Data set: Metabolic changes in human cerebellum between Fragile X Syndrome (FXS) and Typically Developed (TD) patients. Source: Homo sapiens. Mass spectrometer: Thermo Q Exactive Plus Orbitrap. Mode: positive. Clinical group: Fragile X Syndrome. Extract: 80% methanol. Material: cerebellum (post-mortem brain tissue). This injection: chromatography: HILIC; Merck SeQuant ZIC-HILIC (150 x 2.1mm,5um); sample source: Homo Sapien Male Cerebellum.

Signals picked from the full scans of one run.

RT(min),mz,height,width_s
5.54,165.102,2.5e4,18
5.54,114.055,2.3e4,25
5.54,78.956,1.9e4,15
5.56,222.962,2.2e4,13
5.56,184.889,1.8e4,22
5.56,124.041,1.8e4,18
5.56,214.126,1.6e4,13
5.59,130.050,1.6e5,18
5.59,227.114,2.8e4,16
5.59,336.310,2.8e4,120
5.59,174.112,2.3e4,34
5.59,195.088,2.0e4,20
5.59,377.228,2.0e4,12
5.61,106.087,1.6e5,10
5.61,264.155,1.5e5,15
5.61,130.086,1.1e5,20
5.61,241.079,8.6e4,13
5.61,202.071,5.8e4,12
5.61,84.045,4.8e4,37
5.61,257.053,3.5e4,13
5.61,190.050,2.5e4,23
5.61,154.912,2.3e4,15
5.61,82.066,2.0e4,26
5.64,357.188,1.2e5,15
5.64,119.086,1.2e5,47
5.64,184.060,7.2e4,16
5.64,112.051,5.2e4,13
5.64,199.091,3.6e4,13
5.64,134.081,3.1e4,18
5.64,171.142,2.8e4,91
5.64,126.091,2.7e4,148
5.64,134.106,2.7e4,7
5.64,332.096,2.6e4,7
5.64,147.065,2.6e4,28
5.64,214.180,2.5e4,91
5.64,264.085,2.5e4,56
5.64,167.107,2.4e4,20
5.64,73.077,2.3e4,19
5.64,536.165,2.1e4,60
5.66,390.162,1.2e5,13
5.66,138.043,9.2e4,13
5.66,118.081,5.0e4,15
5.66,149.060,2.7e4,39
5.66,152.107,2.6e4,91
5.69,137.051,3.7e4,16
5.69,127.073,3.3e4,86
5.69,132.089,2.3e4,12
5.69,290.269,2.2e4,35
5.69,668.617,1.9e4,20
5.71,118.091,9.2e4,12
5.71,141.066,6.4e4,16
5.71,79.042,4.1e4,45
5.71,231.134,3.3e4,126
5.71,380.337,2.9e4,28
5.71,143.118,2.9e4,82
5.71,122.086,2.8e4,42
5.71,275.123,2.8e4,10
5.71,164.092,2.7e4,38
5.71,502.157,2.6e4,9
5.71,142.142,2.6e4,48
5.71,216.123,1.8e4,19
5.74,124.087,4.4e4,10
5.74,211.200,2.7e4,13
5.74,551.631,1.9e4,16
5.76,239.106,5.9e4,67
5.76,386.159,4.0e4,12
5.76,113.111,2.9e4,20
5.76,209.069,2.7e4,22
5.78,140.107,3.0e4,124
5.78,307.997,2.6e4,47
5.78,272.258,2.4e4,18
5.78,384.221,2.2e4,16
5.78,192.138,1.9e4,10
5.81,182.104,1.5e5,6
5.81,118.090,9.1e4,13
5.81,185.165,8.3e4,7
5.81,134.118,7.8e4,7
5.81,126.066,4.7e4,31
5.81,118.092,4.5e4,10
5.81,151.057,3.4e4,7
5.81,113.103,3.4e4,59
5.81,285.200,3.3e4,88
5.81,128.071,3.0e4,116
5.81,256.175,2.4e4,26
5.81,344.227,2.4e4,15
5.81,278.248,2.4e4,39
5.81,201.160,2.2e4,32
5.81,512.415,2.2e4,15
5.81,170.129,1.9e4,7
5.81,696.648,1.8e4,18
5.81,138.066,1.6e4,6
5.83,102.055,8.2e4,15
5.83,194.022,3.6e4,12
5.83,87.027,3.2e4,12
5.83,203.015,3.2e4,10
5.83,134.081,3.1e4,20
5.83,89.073,2.5e4,42
5.86,148.043,1.1e5,13
5.86,247.005,6.7e4,13
5.86,146.060,5.3e4,15
5.86,249.061,2.4e4,9
5.88,258.108,6.1e4,15
5.88,124.087,5.7e4,15
5.88,159.092,3.9e4,10
5.88,88.079,3.5e4,23
5.88,144.081,3.1e4,6
5.88,155.054,3.1e4,13
5.88,126.128,2.8e4,42
5.88,198.185,2.3e4,10
5.91,156.042,5.0e4,13
5.91,246.090,3.8e4,12
5.91,132.081,2.7e4,12
5.91,246.133,2.3e4,12
5.93,251.070,4.6e4,18
5.93,172.060,4.2e4,9
5.93,156.158,3.0e4,23
5.93,194.102,2.9e4,82
5.93,753.517,2.7e4,63
5.93,199.996,2.5e4,37
5.93,152.071,2.5e4,16
5.93,182.190,2.3e4,13
5.95,273.090,3.4e4,12
5.95,680.479,3.3e4,114
5.95,103.087,3.1e4,255
5.95,222.149,2.1e4,26
5.98,194.048,8.7e4,12
5.98,164.107,2.0e4,16
5.98,219.027,1.7e4,15
5.98,437.345,1.5e4,23
6.00,176.038,4.5e4,12
6.00,199.011,3.5e4,110
6.00,287.081,3.0e4,23
6.00,240.142,3.0e4,35
6.00,610.183,2.8e4,22
6.00,278.211,2.1e4,19
6.00,139.087,1.8e4,16
6.00,138.091,1.7e4,16
6.03,100.051,4.3e4,18
6.03,212.164,2.3e4,45
6.05,161.092,1.1e5,18
6.05,297.242,2.9e4,35
6.05,200.165,2.0e4,34
6.08,246.108,6.6e4,15
6.08,124.087,4.6e4,15
6.08,160.901,3.8e4,140
6.08,170.970,3.6e4,9
6.08,149.060,2.0e4,9
6.08,147.065,1.9e4,21
6.10,267.155,9.7e4,15
6.10,186.076,9.2e4,18
6.10,157.984,3.6e4,82
6.10,199.063,3.3e4,10
6.10,119.016,2.6e4,9
6.10,224.881,2.3e4,31
6.10,214.126,2.0e4,7
6.13,112.051,7.3e4,13
6.13,75.056,2.3e4,47
6.13,183.186,2.2e4,16
6.13,192.138,2.0e4,29
6.13,186.944,1.9e4,6
6.13,260.053,1.8e4,10
6.15,222.097,1.4e5,18
6.15,244.093,4.7e4,13
6.15,144.065,4.1e4,16
6.15,307.165,3.3e4,6
6.15,98.985,2.2e4,18
6.15,392.287,2.1e4,34
6.15,114.970,1.8e4,15
6.17,275.124,3.6e4,13
6.17,117.066,2.6e4,37
6.17,228.269,2.5e4,16
6.17,119.126,2.0e4,10
6.17,198.124,1.9e4,13
6.17,201.160,1.7e4,13
6.20,278.898,3.5e4,45
6.20,205.118,3.2e4,7
6.20,156.077,2.8e4,59
6.20,230.175,2.7e4,28
6.20,168.066,2.3e4,12
6.20,211.169,2.1e4,25
6.20,186.222,2.0e4,16
6.20,294.181,2.0e4,13
6.20,229.236,2.0e4,42
6.20,217.993,1.9e4,9
6.22,157.061,6.7e4,13
6.22,164.092,2.8e4,31
6.22,168.102,2.6e4,38
6.22,232.906,2.3e4,18
6.22,100.040,2.2e4,31
6.22,142.142,2.0e4,18
6.22,319.284,1.8e4,18
6.25,230.911,2.3e4,35
6.25,278.248,1.5e4,16
6.27,160.060,4.1e4,12
6.27,154.134,3.9e4,130
6.27,88.079,3.8e4,35
6.27,112.100,2.9e4,105
6.27,204.134,2.7e4,10
6.27,224.112,2.5e4,12
6.27,200.863,2.2e4,28
6.27,114.055,2.1e4,18
6.27,186.008,1.6e4,9
6.30,212.106,8.5e4,159
6.30,115.954,6.2e4,225
6.30,124.087,3.7e4,15
6.30,212.033,3.5e4,45
6.30,126.055,2.9e4,47
6.30,182.009,2.7e4,72
6.30,308.007,2.7e4,28
6.30,78.956,2.6e4,53
6.30,137.946,2.6e4,53
6.30,242.175,2.5e4,23
6.30,318.123,2.3e4,12
6.30,132.089,2.2e4,16
6.30,184.170,2.0e4,31
6.30,82.066,1.9e4,23
6.32,184.889,3.3e4,34
6.32,166.975,2.7e4,25
6.32,212.063,2.2e4,15
6.32,224.958,2.1e4,29
6.32,132.077,2.0e4,29
6.32,423.182,2.0e4,29
6.32,370.233,1.8e4,12
6.35,133.061,1.6e5,10
6.35,174.039,4.0e4,12
6.35,189.073,3.6e4,13
6.35,261.144,2.2e4,9
6.35,194.154,2.2e4,40
6.37,191.103,7.4e4,25
6.37,231.111,4.0e4,174
6.37,170.129,2.1e4,28
6.37,81.070,1.9e4,44
6.37,176.143,1.8e4,15
6.39,194.048,7.2e4,20
6.39,198.099,2.3e4,6
6.42,215.094,4.9e4,97
6.42,156.042,3.3e4,23
6.42,178.107,2.8e4,18
6.42,144.065,2.1e4,7
6.42,137.107,1.9e4,13
6.42,138.091,1.8e4,13
6.44,190.107,7.8e4,230
6.44,373.160,3.5e4,9
6.44,175.023,3.4e4,10
6.44,134.081,3.4e4,23
6.44,216.123,2.9e4,121
6.44,156.007,2.9e4,42
6.44,418.379,2.1e4,16
6.44,164.107,1.9e4,20
6.44,515.412,1.8e4,12
6.47,160.108,1.4e5,118
6.47,212.084,1.0e5,83
6.47,244.079,6.7e4,19
6.47,260.053,3.5e4,16
6.47,193.095,3.3e4,16
6.47,150.027,3.1e4,94
6.47,265.104,3.0e4,16
6.47,478.196,2.8e4,10
6.47,73.077,2.4e4,83
6.47,166.072,2.3e4,9
6.47,150.113,2.3e4,54
6.47,87.056,2.1e4,53
6.49,212.086,1.1e5,132
6.49,175.071,3.6e4,9
6.49,251.070,3.1e4,15
6.49,155.047,2.1e4,20
6.49,272.258,2.1e4,20
6.52,256.059,1.4e5,13
6.52,258.054,5.0e4,13
6.52,162.050,3.5e4,9
6.52,313.066,3.5e4,9
6.52,257.056,3.3e4,10
6.52,288.203,3.2e4,18
6.52,291.085,3.1e4,6
6.52,139.087,2.7e4,9
6.52,206.083,2.6e4,41
6.52,213.998,2.5e4,9
6.52,166.032,2.3e4,6
6.52,201.160,2.3e4,23
6.52,195.088,2.1e4,37
6.52,370.233,2.0e4,10
6.52,180.138,2.0e4,15
6.54,124.087,5.9e4,22
6.54,221.074,3.6e4,92
6.54,255.025,3.4e4,13
6.54,126.066,2.8e4,9
6.54,121.040,2.7e4,44
6.54,264.085,2.6e4,13
6.54,219.027,1.9e4,10
6.56,231.134,3.9e4,91
6.56,257.124,3.2e4,20
6.56,300.195,2.8e4,41
6.56,200.863,2.5e4,13
6.59,260.196,4.0e4,22
6.59,147.047,3.7e4,10
6.59,164.074,3.5e4,13
6.59,270.145,2.7e4,18
6.59,149.060,2.3e4,45
6.59,98.985,2.3e4,18
6.59,164.136,2.0e4,35
6.59,87.045,1.7e4,13
6.61,227.114,6.9e4,18
6.61,246.108,6.6e4,12
6.61,171.100,3.4e4,64
6.61,188.092,2.7e4,82
6.61,180.159,2.5e4,85
6.61,373.995,2.5e4,38
6.61,248.931,2.4e4,10
6.64,284.099,1.5e5,13
6.64,306.081,3.0e4,10
6.64,122.086,2.8e4,23
6.64,203.102,2.8e4,26
6.64,166.975,2.5e4,10
6.64,322.055,2.5e4,15
6.64,132.077,2.0e4,18
6.64,181.122,1.9e4,20
6.66,88.079,3.6e4,9
6.66,136.087,2.8e4,60
6.66,119.957,2.2e4,7
6.69,224.128,1.3e5,110
6.69,126.128,2.8e4,13
6.69,610.183,2.5e4,60
6.69,153.102,2.0e4,31
6.69,154.123,2.0e4,10
6.71,176.128,5.7e4,15
6.71,145.170,3.0e4,61
6.71,127.123,2.9e4,73
6.71,796.540,2.6e4,75
6.71,156.158,2.4e4,44
6.74,259.086,7.9e4,9
6.74,353.207,3.8e4,114
6.74,160.034,3.6e4,12
6.74,281.113,3.2e4,10
6.74,106.053,3.2e4,101
6.74,215.139,2.8e4,13
6.74,183.102,2.6e4,19
6.74,113.104,2.5e4,6
6.76,327.158,1.5e5,10
6.76,157.097,1.2e5,13
6.76,163.053,9.4e4,51
6.76,146.092,6.9e4,12
6.76,134.063,4.1e4,53
6.76,200.027,2.9e4,6
6.76,234.071,2.3e4,18
6.76,461.138,2.3e4,12
6.76,758.220,2.2e4,37
6.76,200.237,2.0e4,18
6.76,151.087,1.8e4,13
6.78,169.017,7.4e4,12
6.78,208.133,3.3e4,219
6.78,290.184,3.1e4,15
6.78,83.050,2.8e4,50
6.78,141.102,2.3e4,47
6.78,81.070,1.9e4,13
6.81,247.129,1.1e5,16
6.81,116.059,7.2e4,7
6.81,445.164,5.6e4,10
6.81,254.043,5.1e4,13
6.81,147.076,4.7e4,16
6.81,116.080,4.1e4,12
6.81,252.144,4.0e4,88
6.81,212.109,3.9e4,145
6.81,89.060,3.3e4,123
6.81,120.102,2.9e4,98
6.81,169.097,2.5e4,32
6.81,264.085,2.3e4,23
6.81,84.064,2.2e4,41
6.81,155.107,1.9e4,26
6.81,199.170,1.9e4,13
6.83,198.089,1.1e5,12
6.83,206.102,9.1e4,12
6.83,213.094,8.1e4,155
6.83,146.165,7.6e4,69
6.83,95.050,5.6e4,13
6.83,320.054,5.4e4,12
6.83,114.055,3.0e4,41
6.83,185.165,2.7e4,20
6.83,97.085,2.5e4,31
6.83,468.389,2.1e4,39
6.83,239.128,2.0e4,15
6.86,241.154,1.4e5,20
6.86,119.049,1.2e5,10
6.86,147.044,1.1e5,12
6.86,226.045,7.2e4,13
6.86,175.058,3.7e4,9
6.86,199.996,2.8e4,79
6.86,121.065,2.6e4,7
6.86,278.211,2.3e4,12
6.86,437.345,2.2e4,9
6.86,277.993,2.1e4,9
6.88,91.055,8.8e4,16
6.88,124.087,4.0e4,20
6.88,190.050,3.0e4,99
6.88,212.128,2.8e4,16
6.88,262.073,2.7e4,9
6.88,150.007,2.6e4,19
6.88,127.073,2.2e4,13
6.88,533.442,1.8e4,19
6.91,212.112,2.6e4,9
6.91,290.269,2.6e4,37
